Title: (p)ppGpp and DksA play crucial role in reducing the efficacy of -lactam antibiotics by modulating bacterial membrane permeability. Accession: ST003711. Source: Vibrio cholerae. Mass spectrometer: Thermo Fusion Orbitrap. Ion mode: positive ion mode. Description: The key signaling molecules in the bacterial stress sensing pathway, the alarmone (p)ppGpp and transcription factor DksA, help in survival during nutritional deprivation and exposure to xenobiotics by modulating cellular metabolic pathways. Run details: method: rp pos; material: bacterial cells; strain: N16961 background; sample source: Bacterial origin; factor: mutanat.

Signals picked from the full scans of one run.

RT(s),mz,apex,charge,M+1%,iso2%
389,251.2007,4.1e3,-,-,-
389,104.0707,3.9e3,-,-,-
391,148.9758,2.2e4,-,-,-
391,169.0859,1.3e4,-,-,-
391,273.0945,9.1e3,-,-,-
391,163.1482,5.4e3,-,-,-
391,145.0496,5.1e3,-,-,-
391,209.1153,3.8e3,-,-,-
391,345.1950,3.7e3,-,-,-
391,225.1483,3.4e3,-,-,-
393,269.2115,1.3e4,-,-,-
393,191.0679,5.9e3,-,-,-
393,143.9969,4.1e3,-,-,-
393,594.1581,4.1e3,-,-,-
393,465.1277,4.0e3,-,-,-
394,327.2014,3.1e4,-,-,-
394,255.1721,1.1e4,-,-,-
394,520.1389,4.2e3,-,-,-
396,153.0339,2.1e4,-,-,-
396,360.2131,1.5e4,-,-,-
396,197.1173,5.1e3,-,-,-
396,179.1049,4.9e3,-,-,-
396,154.9557,4.3e3,-,-,-
398,217.1071,7.1e3,-,-,-
398,139.0503,4.3e3,-,-,-
398,189.1638,4.1e3,-,-,-
398,104.0789,3.5e3,-,-,-
398,251.2370,3.4e3,-,-,-
400,165.0910,2.0e4,-,-,-
400,306.2428,5.1e3,-,-,-
400,252.1888,5.1e3,-,-,-
400,239.0890,3.9e3,-,-,-
402,320.1638,1.7e4,-,-,-
402,270.2509,5.6e3,-,-,-
402,95.0605,5.2e3,-,-,-
402,227.2370,4.1e3,-,-,-
402,311.2557,4.0e3,-,-,-
403,143.0703,1.4e4,-,-,-
403,183.0628,6.4e3,-,-,-
403,172.1414,5.0e3,-,-,-
